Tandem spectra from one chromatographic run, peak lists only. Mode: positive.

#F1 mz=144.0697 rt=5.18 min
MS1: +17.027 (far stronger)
Tall [> 50 %]:
72.0820	58.0672
Medium [15–50 %]:
113.0343	102.9740	102.0605	98.0445	84.9629	80.0526	75.9458	74.0098	72.9473	71.0252	70.0655	68.0521	67.0415	64.0066	63.0009	60.9607	60.0817	58.9811	57.0575	56.9546	56.0493	55.0563	53.0396	50.0165	43.0203	42.9015

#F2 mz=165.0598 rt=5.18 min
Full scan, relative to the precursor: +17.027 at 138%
Tall [> 50 %]:
111.0085	82.9989
Medium [15–50 %]:
101.0069	95.0480
Short [≤ 15 %]:
148.0528	147.0507	124.0279	123.0454	122.1025	121.0797	120.0535	119.0639	107.0611	93.0378	91.0545	80.0362	77.0447	65.0384	62.9295	56.0493	53.0396	52.0200	51.0645	49.0767	46.9587	43.0563	41.0370	40.0091

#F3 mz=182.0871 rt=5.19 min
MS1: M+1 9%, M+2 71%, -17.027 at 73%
Tall [> 50 %]:
91.0558
Medium [15–50 %]:
136.0786	123.0485	119.0516	95.0521
Short [≤ 15 %]:
147.0456	118.0677	111.0070	107.0553	99.9812	98.9748	83.0002	79.0573	77.0385	56.0514	43.0185

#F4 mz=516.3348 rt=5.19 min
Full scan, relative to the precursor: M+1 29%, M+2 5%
Tall [> 50 %]:
417.2509
Medium [15–50 %]:
498.3316	399.2490	370.2677	274.2002	257.1730	253.1815	243.1463	176.8863
Short [≤ 15 %]:
418.7680	381.2433	369.2165	364.2081	292.8689	284.1798	283.0036	270.0943	257.3060	225.1353	211.9278	206.7570	165.0269	160.9077	152.0431	150.0620	124.0827	110.0643	86.1028

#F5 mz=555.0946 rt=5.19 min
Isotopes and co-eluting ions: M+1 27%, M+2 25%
Tall [> 50 %]:
555.0967	516.3425
Short [≤ 15 %]:
553.3366	524.1896	517.3137	510.8929	498.3002	450.4577	438.2172	418.0752	417.2538	394.8776	374.8167	370.0568	358.8478	256.9522	254.7156	253.1770	226.9545	217.8506	192.9803	178.8788	176.8807	99.0196	78.0558	76.8894	70.0326	40.9623

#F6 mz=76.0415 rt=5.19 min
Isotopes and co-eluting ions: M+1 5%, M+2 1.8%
Tall [> 50 %]:
58.0673
Short [≤ 15 %]:
69.4939	60.0447	59.0762	57.8950	56.0546	48.8555	44.6740	43.0499	42.0361

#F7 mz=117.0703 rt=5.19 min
Tall [> 50 %]:
42.0352
Medium [15–50 %]:
71.0691
Short [≤ 15 %]:
72.0713	70.0656

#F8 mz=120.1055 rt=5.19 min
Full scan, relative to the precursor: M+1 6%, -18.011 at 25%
Tall [> 50 %]:
102.0946	58.0662
Medium [15–50 %]:
59.0740	43.0185
Short [≤ 15 %]:
120.1044	74.0957	71.0703	60.0806	56.0514	44.0515	42.0352

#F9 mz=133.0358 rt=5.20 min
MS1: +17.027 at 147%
Tall [> 50 %]:
102.0918
Medium [15–50 %]:
70.0668	58.0684	44.9798
Short [≤ 15 %]:
120.1014	113.1196	87.1047	83.9620	73.0890	72.0022	70.9956	62.9875	61.0145	60.0872	59.9685	59.0783	55.9652	54.0474	53.9410	53.0427	49.9609	47.9939	46.9848	43.0231	42.9163	41.9568	40.9768	40.0269

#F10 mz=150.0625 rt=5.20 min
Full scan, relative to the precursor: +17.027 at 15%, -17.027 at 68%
Tall [> 50 %]:
61.0123	56.0504
Short [≤ 15 %]:
104.0565	102.0591	94.0682	87.0312	85.0304	84.0470	76.0072	74.0268	67.0565	65.0418	44.9798

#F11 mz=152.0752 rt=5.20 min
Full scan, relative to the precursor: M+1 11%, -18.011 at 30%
Tall [> 50 %]:
107.0757	63.0076
Medium [15–50 %]:
134.0681	124.0797	120.9979	108.0800	106.0688	93.9347	92.0523	81.0465	79.0611	77.0398	74.0292	62.0121	61.0156	56.0525	55.0011	53.0406	51.0053	42.0352
Short [≤ 15 %]:
113.1047	112.8642	109.0494	105.1460	46.9761	43.9751	43.0305	42.9246

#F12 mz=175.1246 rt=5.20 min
Tall [> 50 %]:
70.0656
Medium [15–50 %]:
60.0556
Short [≤ 15 %]:
160.0675	145.0789	135.1426	132.9120	132.0449	130.9233	130.0693	129.0375	126.8391	116.0864	102.0165	100.0193	98.9735	98.0668	97.0355	88.0252	85.0122	84.0445	77.0398	74.0074	73.0001	72.0809	71.0513	61.0420	58.0641	46.0464

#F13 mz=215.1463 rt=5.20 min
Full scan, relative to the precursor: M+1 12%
Tall [> 50 %]:
72.0821
Short [≤ 15 %]:
215.1461	186.2328	177.9178	165.1588	156.0656	139.8223	138.0597	137.9128	130.0340	128.0735	116.0713	112.9239	112.0237	98.9777	84.0483	76.1052	74.9170	73.0878	71.0513	70.0691	67.0485	60.0567	58.9035	58.0662	55.0136	47.0628	44.0496

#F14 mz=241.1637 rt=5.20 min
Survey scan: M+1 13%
Tall [> 50 %]:
241.1629	98.9791
Short [≤ 15 %]:
223.9856	213.1676	196.9719	196.1089	167.1006	128.1101	116.9876	110.0777	97.0009	84.0818	72.0833	58.0684

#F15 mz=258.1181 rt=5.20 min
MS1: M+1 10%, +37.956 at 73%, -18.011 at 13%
Tall [> 50 %]:
98.9777	84.0457
Medium [15–50 %]:
130.0548
Short [≤ 15 %]:
254.9626	241.1564	240.0642	223.0464	184.1634	178.1091	177.8672	176.8061	175.9401	172.1320	155.1172	154.0740	147.0832	129.0678	127.9828	124.8762	112.0742	104.1110	102.0534	90.0582	86.1029	74.0002	70.0668	56.0514	41.0398

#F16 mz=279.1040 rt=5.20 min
Tall [> 50 %]:
149.0258
Medium [15–50 %]:
201.0520
Short [≤ 15 %]:
279.0999	121.0272	57.0724	41.0389

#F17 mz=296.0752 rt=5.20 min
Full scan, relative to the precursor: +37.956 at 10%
Tall [> 50 %]:
149.0258
Medium [15–50 %]:
279.1069	201.0560	46.0655
Short [≤ 15 %]:
250.9861	224.7898	223.9919	214.7896	214.1043	211.7500	211.2391	210.1355	208.2228	208.1214	201.9038	200.0330	199.1911	195.0123	194.1771	160.0337	132.8941	105.8808	104.1167	101.0592	98.9092	59.0513	57.0714	43.0213

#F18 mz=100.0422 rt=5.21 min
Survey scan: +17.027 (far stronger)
Tall [> 50 %]:
59.0535	58.0287	43.0195	41.0272
Medium [15–50 %]:
93.8734	92.8780	91.9013	89.8796	82.9107	81.9486	81.0124	80.0539	74.0026	72.0546	71.9509	69.0342	67.8993	65.0770	64.0314	59.8989	57.0533	56.0514	55.0574	48.9017	47.0744	44.0114	42.0315	40.0323

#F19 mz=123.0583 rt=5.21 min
Tall [> 50 %]:
42.0352
Medium [15–50 %]:
80.0514	41.0263
Short [≤ 15 %]:
123.0595	96.0454	78.0360	53.0396

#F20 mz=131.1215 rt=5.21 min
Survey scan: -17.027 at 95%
Tall [> 50 %]:
72.0809
Medium [15–50 %]:
43.0185
Short [≤ 15 %]:
114.0918	80.0501	60.0469	55.0542	44.0123

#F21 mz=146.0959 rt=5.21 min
Tall [> 50 %]:
100.0769
Medium [15–50 %]:
82.0682	72.0821	58.0673
Short [≤ 15 %]:
131.9658	110.0526	108.1136	106.1065	101.9598	92.0482	87.0444	86.0729	84.0831	83.0758	74.0679	73.0098	69.0471	67.0427	65.0169	62.9307	60.0861	59.0772	57.0480	56.0504	55.0313	44.9807	44.0524	43.0195

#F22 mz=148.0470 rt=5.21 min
Tall [> 50 %]:
74.0062
Medium [15–50 %]:
88.0252	46.9953
Short [≤ 15 %]:
133.0238	120.0090	102.0023	59.0740	58.0684	44.9807

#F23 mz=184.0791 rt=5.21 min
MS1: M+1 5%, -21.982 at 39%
Tall [> 50 %]:
125.0019	86.0977
Medium [15–50 %]:
111.0071	101.0112	98.9861	82.9990	74.0062	71.0726
Short [≤ 15 %]:
184.0795	161.1290	142.0462	138.0861	136.0803	124.0139	123.9122	119.0226	110.0732	104.1153	101.9725	95.0536	91.0545	88.0213	84.0767	70.0691	67.0462	60.0872	56.0493	45.0345

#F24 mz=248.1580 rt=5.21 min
Tall [> 50 %]:
85.0304
Medium [15–50 %]:
103.0383	87.0457	70.0668
Short [≤ 15 %]:
248.1598	184.1424	181.8592	180.8958	180.1047	177.8335	173.9511	172.8168	172.1486	170.9797	166.8083	164.0535	144.1021	132.0159	125.0993	112.9672	106.0906	104.8867	98.9833	88.0793	69.0342	64.9251	60.0817	43.0195

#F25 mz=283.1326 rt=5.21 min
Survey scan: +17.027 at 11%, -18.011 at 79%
Tall [> 50 %]:
144.0532	123.0813
Medium [15–50 %]:
265.1195	231.1277	224.0592	222.0066	209.0368	208.0403	207.0240	195.9967	192.0581	177.1258	173.1754	151.0795	145.1432	139.1020	130.1446	122.0762	110.0762	104.1023	85.0369	81.0465	69.0692	67.0542	66.0259	62.0198	57.0714	53.9544

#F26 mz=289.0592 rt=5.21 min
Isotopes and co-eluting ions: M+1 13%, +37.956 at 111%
Tall [> 50 %]:
243.0567	186.0276	158.0311
Medium [15–50 %]:
261.1142	258.1613	215.0615	214.0138	208.0627	201.1775	198.9829	188.8927	187.9070	187.7779	187.1180	176.1321	175.1227	159.0733	156.0146	140.0234	116.0834	112.0445	102.1003	100.0896	87.1021	86.0977	72.0809	58.9952	51.9542

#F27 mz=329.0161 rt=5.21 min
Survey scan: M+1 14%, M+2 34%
Tall [> 50 %]:
98.9875
Medium [15–50 %]:
158.0311	127.0877	70.0656
Short [≤ 15 %]:
315.0170	255.1331	246.1448	222.7631	218.9058	218.7998	218.0583	214.0014	211.9546	211.7807	209.8565	208.9088	201.9217	191.1108	188.7884	186.0200	176.9482	171.8224	169.1378	168.8327	155.0857	128.1323	57.0745	48.9646

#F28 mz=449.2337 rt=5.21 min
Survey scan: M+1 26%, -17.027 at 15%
Tall [> 50 %]:
449.2329
Medium [15–50 %]:
175.1245
Short [≤ 15 %]:
407.1876	405.1964	396.8436	360.1938	335.8439	322.8803	318.2053	312.2022	259.1603	252.9223	241.1411	215.1254	211.0185	204.0341	203.1057	176.8734	158.1053	144.0785	127.0893	116.0713	115.0892	112.0876	98.9847	81.9601	74.0630	70.0668

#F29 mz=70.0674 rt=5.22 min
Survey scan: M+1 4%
Tall [> 50 %]:
70.0657
Short [≤ 15 %]:
68.0523	65.5245	61.8794	61.7667	60.4571	60.2704	59.7880	58.7375	58.3762	57.9732	57.4234	57.2467	56.9239	54.0092	53.0407	52.0556	51.8449	49.0414	47.9472	45.9645	43.9118	43.0555	42.0206	41.4215	41.2688	41.0371	40.0537

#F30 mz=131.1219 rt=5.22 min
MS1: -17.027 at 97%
Tall [> 50 %]:
72.0834
Medium [15–50 %]:
43.0186
Short [≤ 15 %]:
114.0949	60.0448	55.0553

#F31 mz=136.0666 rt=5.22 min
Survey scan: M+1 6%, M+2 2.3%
Tall [> 50 %]:
119.0365
Medium [15–50 %]:
136.0641	92.0268
Short [≤ 15 %]:
124.9879	118.0618	114.0964	109.0554	107.0511	94.0452	91.0533	82.0492	77.0375	73.0303	72.0822	67.0313	65.0362	61.9258	60.0470	55.0303	45.0449

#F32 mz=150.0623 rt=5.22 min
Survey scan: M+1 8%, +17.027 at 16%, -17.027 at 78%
Tall [> 50 %]:
61.0124	56.0504
Short [≤ 15 %]:
133.0353	104.0552	102.0621	98.9820	87.0287	85.0318	84.0484	76.0060	74.0244	66.0431	65.0385	46.9973	45.9883	44.9798	44.0506

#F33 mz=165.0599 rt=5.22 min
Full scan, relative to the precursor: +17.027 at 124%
Tall [> 50 %]:
83.0004
Medium [15–50 %]:
111.0072	101.0113
Short [≤ 15 %]:
154.0044	148.0325	147.0561	137.0544	133.0320	124.0313	123.0456	122.0996	121.0150	119.0565	108.0480	107.0598	103.0427	95.0523	94.0643	92.9106	92.0457	91.0560	77.0412	65.0419	61.0102	56.0494	43.9621	43.0020	41.9869

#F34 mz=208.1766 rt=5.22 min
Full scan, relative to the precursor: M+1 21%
Tall [> 50 %]:
208.1744
Medium [15–50 %]:
193.1525	192.1479	178.1281	82.9991
Short [≤ 15 %]:
151.0607	150.1036	148.0513	137.0791	136.0723	124.0344	123.0690	121.0305	119.0488	111.0072	105.0741	101.0127	97.0688	94.0615	88.1084	86.0938	75.0460	72.9030	61.0915	59.0492	54.9751	53.0663	43.9695

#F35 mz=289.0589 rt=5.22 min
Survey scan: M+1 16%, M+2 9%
Tall [> 50 %]:
186.0240
Medium [15–50 %]:
243.0526	215.0453	208.1805	176.1230	158.0295	140.0236	112.0238
Short [≤ 15 %]:
285.8008	274.0867	208.0548	203.2021	201.8721	199.0743	197.0392	196.1426	193.1506	192.1479	185.0841	184.9694	182.8937	175.1173	168.0159	152.0399	144.0095	136.0625	116.0729	86.0991

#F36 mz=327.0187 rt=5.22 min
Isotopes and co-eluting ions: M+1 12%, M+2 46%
Tall [> 50 %]:
98.9848
Short [≤ 15 %]:
310.2216	251.0509	231.8849	230.1611	229.8478	227.0037	220.9590	218.9435	218.2391	217.2603	216.1989	215.0350	209.1366	207.8298	205.0373	204.8723	200.9287	200.0253	197.0451	196.1938	195.0557	182.0091	181.1607	150.9467	136.9656	112.0521	80.9783

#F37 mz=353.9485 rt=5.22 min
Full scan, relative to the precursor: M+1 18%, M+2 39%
Tall [> 50 %]:
340.9217	285.9125
Medium [15–50 %]:
341.9266	313.9283	312.9330	250.0988
Short [≤ 15 %]:
341.0670	331.9359	330.9431	320.7226	318.9131	310.1301	283.3187	251.2781	251.0086	249.1418	248.9000	223.9859	201.0542	182.0869	109.1171	101.0410	98.9946	81.9563	80.9505	76.0783	71.9939	64.9716

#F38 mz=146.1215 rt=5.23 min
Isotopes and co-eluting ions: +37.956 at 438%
Tall [> 50 %]:
100.0784
Medium [15–50 %]:
84.0819	82.0671	72.0845	69.0355	62.9296	60.0829	58.0695	44.0609
Short [≤ 15 %]:
128.0498	95.0838	86.0665	77.9009	73.0567	70.0516	68.0360	59.9066	59.0568	56.9409	56.0536	55.9285	54.9334	53.0151	49.9947	43.0057	41.9542	40.9669	40.0234

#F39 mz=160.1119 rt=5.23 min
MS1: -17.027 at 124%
Tall [> 50 %]:
100.0798
Medium [15–50 %]:
114.0439	88.0254	87.0471	86.0091	80.0540	74.0716	72.0822	70.0657	69.0343	57.0460	45.0364
Short [≤ 15 %]:
101.9159	101.1385	78.9013	73.0014	70.9957	61.0135	58.9963	58.0695	56.0557	54.0371	47.9901	47.0224	44.0506	43.0204	41.9278	41.0380

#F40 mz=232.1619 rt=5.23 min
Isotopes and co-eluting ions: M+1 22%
Tall [> 50 %]:
85.0305
Medium [15–50 %]:
191.8130	187.0663	186.9529	177.1746	176.8848	175.9142	174.1015	170.0440	165.9546	162.1816	158.0595	157.1174	152.0521	147.8770	146.1525	145.9606	144.1698	143.8797	141.0816	140.1384	135.0447	130.0582	120.9099	100.0728	84.0819	75.9166	70.0657

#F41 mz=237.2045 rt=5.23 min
Tall [> 50 %]:
125.0743
Short [≤ 15 %]:
192.0428	181.1399	167.8337	166.1086	165.1156	164.8990	164.0573	163.0149	161.0953	160.1691	159.8739	159.0558	152.0330	151.1004	120.0784	119.0641	116.0563	114.1264	108.0524	107.0526	85.0279	83.9673	80.0540	58.0684	50.0235	45.0326	44.0609

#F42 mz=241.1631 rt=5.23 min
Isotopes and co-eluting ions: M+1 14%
Tall [> 50 %]:
241.1632	98.9764
Short [≤ 15 %]:
223.9922	196.1032	128.1102	126.0948	116.9908	98.0975	84.0806	71.9534	70.0657	58.0684	54.9855	42.0352

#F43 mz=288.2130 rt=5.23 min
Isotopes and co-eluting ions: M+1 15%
Tall [> 50 %]:
175.1248
Medium [15–50 %]:
288.2150	241.1676	185.1146	130.0999	116.0759	114.1009	112.0922	98.9764	86.1004	70.0645
Short [≤ 15 %]:
253.1753	226.1638	196.1013	171.9682	167.0881	158.1037	156.1114	154.0864	121.9863	119.0841	108.0436	95.0811	72.0822	69.0682	60.0578	54.9720	50.9121

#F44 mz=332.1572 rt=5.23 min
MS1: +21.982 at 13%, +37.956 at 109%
Tall [> 50 %]:
116.0759
Medium [15–50 %]:
254.1198	203.1120	136.0690	123.0581	70.0645	60.0459
Short [≤ 15 %]:
317.6870	304.1133	303.1606	300.8210	288.2126	227.1117	210.8065	209.9972	209.1183	208.1298	206.8888	206.0306	185.1089	176.8923	175.1192	169.0631	156.0710	148.0684	128.0784	99.0757	94.0016

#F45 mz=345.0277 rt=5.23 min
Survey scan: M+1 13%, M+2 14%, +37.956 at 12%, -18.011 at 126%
Tall [> 50 %]:
265.1084
Medium [15–50 %]:
328.1139	250.0188	248.0140	247.1272	241.8293	241.2396	240.0623	239.0465	238.8098	238.0893	237.8898	235.2570	234.9187	232.1782	230.8204	230.0694	229.8840	228.9240	226.9465	218.1664	160.9027	130.9428	116.0744	89.0608	70.0657	54.9824	43.0462

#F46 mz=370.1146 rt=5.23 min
Tall [> 50 %]:
122.0794
Medium [15–50 %]:
345.0966	304.9962	297.1516	262.0806	259.7311	258.2994	257.9652	257.8072	255.0481	249.1373	247.0124	246.0569	244.9625	244.7777	243.8727	242.0982	241.0716	237.8941	234.2407	233.1257	232.9798	232.8296	171.8539	155.0684	128.0895	68.0024	58.9186

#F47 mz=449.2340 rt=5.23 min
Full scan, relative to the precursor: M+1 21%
Tall [> 50 %]:
449.2305
Medium [15–50 %]:
259.1539
Short [≤ 15 %]:
431.2150	414.2000	405.2139	401.7163	353.1343	352.0998	279.8026	275.1068	252.9316	231.0596	223.1012	216.1121	210.8861	192.8031	175.1266	158.1019	146.0693	129.1175	116.0775	115.0863	112.0788	104.0580	87.9344	79.9182	70.0668	60.0535

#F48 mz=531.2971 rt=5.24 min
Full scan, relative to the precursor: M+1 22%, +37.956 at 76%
Tall [> 50 %]:
449.2394	329.1967
Medium [15–50 %]:
444.2580	416.2390	398.2143	388.2403	380.2158	370.2035	311.1754	311.0564	309.2817	304.1647	287.2019	285.1265	282.7087	272.2610	268.1375	228.1485	215.1216	203.9621	203.1099	191.1673	176.8867	157.0681	126.0443	116.0790	102.9172	86.0991

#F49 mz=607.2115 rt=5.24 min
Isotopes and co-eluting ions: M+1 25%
Tall [> 50 %]:
607.2119
Medium [15–50 %]:
589.1873	577.2103	563.1931	533.1771	279.0251
Short [≤ 15 %]:
513.2727	483.0445	474.3030	469.2602	454.1498	452.9556	446.8745	441.7260	441.5311	434.8062	418.1105	416.2303	389.2212	378.8304	348.8846	274.1310	261.9919	176.8848	120.0769	108.1488	83.8784	48.9676

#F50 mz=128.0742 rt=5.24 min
Tall [> 50 %]:
82.0657	55.0563
Medium [15–50 %]:
86.9146	54.0350
Short [≤ 15 %]:
95.0701	87.0759	86.0612	85.0836	84.0471	83.0643	77.0337	73.9833	73.0458	70.9495	69.0436	66.0636	65.0452	61.0903	60.9630	58.9877	58.0245	57.0597	55.9021	53.0151	50.9451	44.9308	42.0361	41.0416

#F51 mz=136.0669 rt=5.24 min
Tall [> 50 %]:
119.0380
Medium [15–50 %]:
136.0640	92.0267
Short [≤ 15 %]:
118.0694	109.0524	107.0525	94.0438	91.0573	84.8866	82.0428	77.0411	68.0499	67.0312	65.0396	55.0292

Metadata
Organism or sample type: Homo sapiens
Instrument: ABI Sciex 6600 TripleTOF
Material: breast cancer cells
Strain: MCF-7
Genotype: wild type
This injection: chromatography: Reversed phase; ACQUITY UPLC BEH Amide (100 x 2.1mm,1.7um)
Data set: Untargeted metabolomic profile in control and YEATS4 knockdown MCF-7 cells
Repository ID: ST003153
